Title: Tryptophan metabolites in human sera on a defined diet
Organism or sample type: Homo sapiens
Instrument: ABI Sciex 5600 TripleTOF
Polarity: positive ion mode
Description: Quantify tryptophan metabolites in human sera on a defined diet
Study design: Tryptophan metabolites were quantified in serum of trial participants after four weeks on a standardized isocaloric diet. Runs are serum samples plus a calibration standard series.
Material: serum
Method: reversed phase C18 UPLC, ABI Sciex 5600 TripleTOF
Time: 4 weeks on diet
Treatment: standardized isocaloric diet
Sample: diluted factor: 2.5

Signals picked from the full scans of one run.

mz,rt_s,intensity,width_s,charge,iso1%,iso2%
177.181,941,3.9e2,18,-,-,-
139.124,941,3.6e2,16,-,-,-
415.321,941,3.6e2,51,-,-,-
149.145,941,3.6e2,21,-,-,-
191.198,941,3.5e2,21,-,-,-
129.102,941,3.1e2,14,-,-,-
199.225,941,3.1e2,16,-,-,-
223.227,941,2.6e2,11,-,-,-
127.159,941,2.6e2,16,-,-,-
99.124,941,2.4e2,14,-,-,-
141.176,941,2.3e2,14,-,-,-
364.351,941,2.1e2,71,-,-,-
115.085,941,2.0e2,16,-,-,-
155.193,941,2.0e2,18,-,-,-
123.126,941,1.9e2,23,-,-,-
85.107,941,1.8e2,16,-,-,-
111.089,941,1.7e2,14,-,-,-
185.207,941,1.7e2,14,-,-,-
169.211,941,1.4e2,18,-,-,-
205.215,941,1.3e2,18,-,-,-
363.344,941,1.2e2,32,-,-,-
350.292,941,1.1e2,18,-,-,-
113.104,941,5.9e1,14,-,-,-
305.277,943,5.7e2,21,1,28,-
321.244,943,3.8e2,18,-,-,-
113.142,943,2.7e2,21,-,-,-
431.436,943,2.1e2,32,-,-,-
473.199,943,1.9e2,12,-,-,-
293.170,943,1.7e2,21,-,-,-
367.376,943,1.7e2,30,-,-,-
346.298,943,1.6e2,14,-,-,-
354.222,943,1.3e2,9,-,-,-
291.301,943,1.2e2,16,-,-,-
336.214,943,1.1e2,25,-,-,-
412.319,943,9.5e1,37,-,-,-
441.348,945,4.8e2,62,-,-,-
327.263,945,4.3e2,21,-,-,-
493.170,945,3.2e2,7,-,-,-
415.403,945,1.8e2,23,-,-,-
351.283,945,1.2e2,18,-,-,-
